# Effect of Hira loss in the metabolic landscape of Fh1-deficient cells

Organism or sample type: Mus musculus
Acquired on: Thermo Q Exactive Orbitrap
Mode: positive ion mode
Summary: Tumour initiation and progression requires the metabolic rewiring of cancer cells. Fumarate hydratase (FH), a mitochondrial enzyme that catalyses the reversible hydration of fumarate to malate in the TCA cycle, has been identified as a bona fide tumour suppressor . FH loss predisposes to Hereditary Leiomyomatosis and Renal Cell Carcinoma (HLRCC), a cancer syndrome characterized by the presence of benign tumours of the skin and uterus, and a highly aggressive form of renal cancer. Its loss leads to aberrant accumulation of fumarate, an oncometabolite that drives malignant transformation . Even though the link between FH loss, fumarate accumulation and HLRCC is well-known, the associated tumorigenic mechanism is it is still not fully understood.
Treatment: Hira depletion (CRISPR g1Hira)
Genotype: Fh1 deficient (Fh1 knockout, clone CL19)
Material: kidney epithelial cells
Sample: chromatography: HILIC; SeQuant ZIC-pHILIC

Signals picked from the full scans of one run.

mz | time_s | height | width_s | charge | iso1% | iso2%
126.074 | 703 | 2.1e5 | 10 | - | - | -
211.108 | 703 | 2.0e5 | 15 | - | - | -
358.050 | 703 | 2.0e5 | 8 | - | - | -
74.097 | 704 | 2.3e6 | 45 | - | - | -
120.065 | 704 | 2.0e6 | 31 | - | - | -
102.128 | 704 | 1.9e6 | 137 | - | - | -
160.097 | 704 | 1.3e6 | 110 | - | - | -
74.060 | 704 | 1.2e6 | 14 | - | - | -
86.060 | 704 | 1.1e6 | 20 | - | - | -
113.071 | 704 | 1.0e6 | 125 | - | - | -
86.096 | 704 | 7.8e5 | 9 | - | - | -
165.113 | 704 | 6.6e5 | 132 | - | - | -
100.112 | 704 | 6.2e5 | 17 | - | - | -
129.066 | 704 | 6.2e5 | 174 | - | - | -
178.122 | 704 | 5.8e5 | 17 | - | - | -
100.076 | 704 | 5.6e5 | 5 | - | - | -
89.071 | 704 | 5.4e5 | 70 | - | - | -
92.071 | 704 | 5.4e5 | 14 | - | - | -
99.055 | 704 | 5.0e5 | 5 | - | - | -
102.055 | 704 | 4.4e5 | 5 | - | - | -
196.080 | 704 | 4.2e5 | 31 | - | - | -
168.069 | 704 | 3.5e5 | 20 | - | - | -
168.113 | 704 | 2.8e5 | 17 | - | - | -
76.076 | 704 | 2.8e5 | 5 | - | - | -
91.054 | 704 | 2.7e5 | 12 | - | - | -
117.091 | 704 | 2.6e5 | 9 | - | - | -
122.081 | 704 | 2.6e5 | 12 | - | - | -
94.065 | 704 | 2.6e5 | 5 | - | - | -
138.066 | 704 | 2.6e5 | 7 | - | - | -
106.086 | 704 | 2.5e5 | 5 | - | - | -
122.096 | 704 | 2.4e5 | 9 | - | - | -
165.102 | 704 | 2.4e5 | 8 | - | - | -
273.119 | 704 | 2.3e5 | 5 | - | - | -
183.101 | 704 | 2.3e5 | 10 | - | - | -
72.081 | 704 | 2.2e5 | 14 | - | - | -
227.139 | 704 | 2.2e5 | 17 | - | - | -
140.070 | 704 | 2.1e5 | 10 | - | - | -
170.057 | 704 | 2.1e5 | 26 | - | - | -
166.086 | 705 | 3.3e5 | 20 | - | - | -
77.021 | 705 | 2.2e5 | 46 | - | - | -
258.662 | 706 | 1.9e6 | 12 | - | - | -
179.048 | 707 | 3.1e5 | 45 | - | - | -
336.180 | 707 | 2.5e5 | 32 | - | - | -
221.076 | 709 | 2.2e5 | 8 | - | - | -
260.196 | 710 | 7.9e5 | 15 | 1 | 15 | -
190.957 | 710 | 5.9e5 | 32 | - | - | -
259.164 | 710 | 4.7e5 | 14 | - | - | -
188.958 | 711 | 5.7e5 | 29 | - | - | -
176.962 | 711 | 5.3e5 | 15 | - | - | -
97.040 | 711 | 3.1e5 | 21 | - | - | -
84.044 | 711 | 2.2e5 | 10 | - | - | -
112.076 | 712 | 2.5e5 | 49 | - | - | -
866.758 | 712 | 2.4e5 | 8 | - | - | -
248.087 | 712 | 2.0e5 | 13 | - | - | -
416.860 | 713 | 1.9e6 | 30 | - | - | -
98.984 | 713 | 8.7e5 | 10 | - | - | -
136.062 | 713 | 6.8e5 | 38 | - | - | -
256.927 | 713 | 4.2e5 | 9 | - | - | -
156.042 | 714 | 2.3e5 | 14 | - | - | -
233.059 | 714 | 2.0e5 | 20 | - | - | -
433.886 | 716 | 7.5e5 | 30 | - | - | -
353.920 | 716 | 3.2e5 | 27 | - | - | -
324.059 | 718 | 2.8e5 | 14 | - | - | -
336.893 | 719 | 9.8e5 | 30 | - | - | -
98.984 | 720 | 8.0e5 | 24 | - | - | -
205.082 | 721 | 4.5e5 | 13 | - | - | -
276.155 | 721 | 2.3e5 | 6 | - | - | -
199.180 | 722 | 2.2e5 | 17 | - | - | -
654.769 | 722 | 2.0e5 | 20 | - | - | -
198.185 | 724 | 2.3e5 | 34 | - | - | -
258.153 | 725 | 2.3e5 | 19 | - | - | -
432.280 | 726 | 2.1e5 | 16 | - | - | -
229.118 | 726 | 2.0e5 | 21 | - | - | -
438.842 | 727 | 1.1e6 | 31 | - | - | -
358.876 | 727 | 2.4e5 | 17 | - | - | -
88.076 | 728 | 1.6e6 | 8 | - | - | -
460.824 | 728 | 2.3e5 | 21 | - | - | -
98.984 | 729 | 6.2e5 | 32 | - | - | -
170.081 | 729 | 2.5e5 | 14 | - | - | -
146.980 | 731 | 1.8e6 | 27 | - | - | -
257.149 | 731 | 1.4e6 | 316 | - | - | -
84.044 | 731 | 2.0e5 | 6 | - | - | -
265.165 | 731 | 1.9e5 | 9 | - | - | -
262.143 | 732 | 2.3e5 | 21 | - | - | -
206.152 | 733 | 1.1e6 | 12 | 2 | 22 | -
261.037 | 733 | 3.7e5 | 8 | - | - | -
243.026 | 734 | 4.4e5 | 18 | - | - | -
180.102 | 734 | 2.5e5 | 79 | - | - | -
191.066 | 735 | 7.8e5 | 10 | - | - | -
212.074 | 735 | 2.8e5 | 30 | - | - | -
137.115 | 736 | 2.4e5 | 28 | - | - | -
72.081 | 736 | 2.3e5 | 10 | - | - | -
120.065 | 737 | 1.3e6 | 90 | - | - | -
205.154 | 737 | 8.6e5 | 13 | - | - | -
156.102 | 737 | 2.3e5 | 6 | - | - | -
114.055 | 737 | 2.2e5 | 12 | - | - | -
228.123 | 739 | 5.3e5 | 199 | - | - | -
299.171 | 739 | 4.7e5 | 21 | - | - | -
484.276 | 739 | 4.5e5 | 9 | - | - | -
261.159 | 739 | 2.6e5 | 21 | - | - | -
273.037 | 739 | 2.4e5 | 9 | - | - | -
190.050 | 739 | 2.2e5 | 12 | - | - | -
160.076 | 739 | 2.0e5 | 22 | - | - | -
395.160 | 740 | 1.0e6 | 10 | - | - | -
639.123 | 740 | 7.2e5 | 13 | 1 | 11 | -
313.111 | 740 | 5.9e5 | 7 | - | - | -
72.781 | 740 | 2.8e5 | 7 | - | - | -
212.069 | 740 | 2.1e5 | 43 | - | - | -
212.066 | 740 | 2.1e5 | 13 | - | - | -
88.076 | 741 | 1.8e6 | 13 | - | - | -
184.066 | 741 | 4.4e5 | 16 | - | - | -
172.097 | 741 | 3.2e5 | 60 | - | - | -
617.946 | 741 | 3.0e5 | 6 | - | - | -
142.050 | 741 | 2.3e5 | 10 | - | - | -
438.178 | 741 | 2.1e5 | 8 | - | - | -
151.086 | 741 | 2.1e5 | 58 | - | - | -
422.035 | 742 | 2.2e6 | 9 | 1 | 15 | -
90.091 | 742 | 1.6e6 | 13 | - | - | -
74.097 | 742 | 1.6e6 | 65 | - | - | -
262.050 | 742 | 9.1e5 | 21 | - | - | -
502.217 | 742 | 7.6e5 | 7 | - | - | -
519.178 | 742 | 6.2e5 | 13 | - | - | -
141.066 | 742 | 5.5e5 | 57 | - | - | -
336.180 | 742 | 2.8e5 | 52 | - | - | -
212.015 | 742 | 2.5e5 | 29 | - | - | -
138.066 | 742 | 2.4e5 | 17 | - | - | -
243.133 | 742 | 2.2e5 | 27 | - | - | -
280.121 | 742 | 2.1e5 | 9 | - | - | -
294.133 | 742 | 2.1e5 | 16 | - | - | -
126.103 | 742 | 2.1e5 | 16 | - | - | -
240.142 | 742 | 2.0e5 | 15 | - | - | -
405.009 | 743 | 2.4e6 | 9 | 1 | 13 | -
212.081 | 743 | 1.1e6 | 23 | - | - | -
589.043 | 743 | 3.5e5 | 10 | - | - | -
332.185 | 743 | 3.3e5 | 20 | - | - | -
567.062 | 743 | 2.7e5 | 6 | - | - | -
370.233 | 743 | 2.6e5 | 45 | - | - | -
396.167 | 743 | 2.4e5 | 12 | - | - | -
259.113 | 743 | 2.0e5 | 7 | - | - | -
254.994 | 744 | 2.3e5 | 7 | - | - | -
537.166 | 744 | 2.2e5 | 30 | - | - | -
195.122 | 746 | 3.7e5 | 85 | - | - | -
664.115 | 746 | 2.2e5 | 21 | - | - | -
331.201 | 746 | 2.1e5 | 16 | - | - | -
90.091 | 747 | 1.6e6 | 6 | - | - | -
146.980 | 747 | 1.5e6 | 261 | - | - | -
175.144 | 747 | 4.7e5 | 13 | - | - | -
125.107 | 747 | 3.1e5 | 15 | - | - | -
155.081 | 747 | 2.5e5 | 13 | - | - | -
164.128 | 748 | 9.5e5 | 15 | - | - | -
186.016 | 748 | 6.5e5 | 9 | - | - | -
438.842 | 748 | 5.0e5 | 14 | - | - | -
198.113 | 748 | 2.6e5 | 20 | - | - | -
394.188 | 748 | 2.1e5 | 23 | - | - | -
177.051 | 749 | 1.6e6 | 9 | - | - | -
159.040 | 749 | 2.4e5 | 6 | - | - | -
88.076 | 750 | 1.6e6 | 9 | - | - | -
134.045 | 750 | 9.2e5 | 9 | - | - | -
364.064 | 750 | 2.8e5 | 10 | - | - | -
148.080 | 750 | 2.2e5 | 12 | - | - | -
231.124 | 751 | 3.6e5 | 79 | - | - | -
358.875 | 751 | 2.7e5 | 9 | - | - | -
290.145 | 754 | 2.3e6 | 9 | 1 | 10 | -
427.094 | 754 | 3.3e5 | 10 | - | - | -
184.065 | 755 | 2.8e5 | 24 | - | - | -
212.074 | 756 | 3.4e5 | 37 | - | - | -
212.057 | 756 | 1.9e5 | 8 | - | - | -
278.063 | 757 | 7.5e5 | 9 | - | - | -
243.026 | 757 | 6.8e5 | 9 | - | - | -
225.015 | 757 | 6.3e5 | 9 | - | - | -
215.102 | 757 | 3.8e5 | 100 | - | - | -
283.018 | 757 | 3.8e5 | 12 | - | - | -
374.106 | 757 | 3.0e5 | 8 | - | - | -
223.096 | 757 | 2.3e5 | 5 | - | - | -
88.076 | 758 | 1.7e6 | 8 | - | - | -
212.109 | 758 | 1.3e6 | 58 | - | - | -
261.037 | 758 | 9.4e5 | 9 | - | - | -
127.039 | 758 | 5.9e5 | 7 | - | - | -
719.089 | 758 | 4.1e5 | 27 | - | - | -
207.005 | 758 | 2.8e5 | 8 | - | - | -
216.095 | 758 | 2.2e5 | 10 | - | - | -
90.091 | 760 | 1.7e6 | 12 | - | - | -
525.029 | 761 | 4.3e5 | 20 | - | - | -
570.998 | 761 | 3.0e5 | 14 | - | - | -
164.067 | 761 | 2.4e5 | 9 | - | - | -
142.086 | 762 | 5.2e5 | 301 | - | - | -
442.146 | 762 | 4.9e5 | 9 | - | - | -
238.165 | 762 | 2.0e5 | 27 | - | - | -
117.091 | 762 | 2.0e5 | 8 | - | - | -
136.062 | 763 | 8.7e5 | 172 | - | - | -
529.986 | 763 | 4.9e5 | 23 | - | - | -
212.114 | 763 | 4.0e5 | 17 | - | - | -
196.080 | 763 | 3.7e5 | 40 | - | - | -
212.175 | 763 | 2.2e5 | 29 | - | - | -
372.544 | 765 | 3.4e5 | 9 | - | - | -
380.173 | 765 | 3.3e5 | 59 | - | - | -
183.101 | 765 | 2.1e5 | 8 | - | - | -
212.103 | 767 | 2.4e6 | 219 | - | - | -
98.983 | 767 | 6.2e5 | 14 | - | - | -
226.107 | 767 | 3.3e5 | 219 | - | - | -
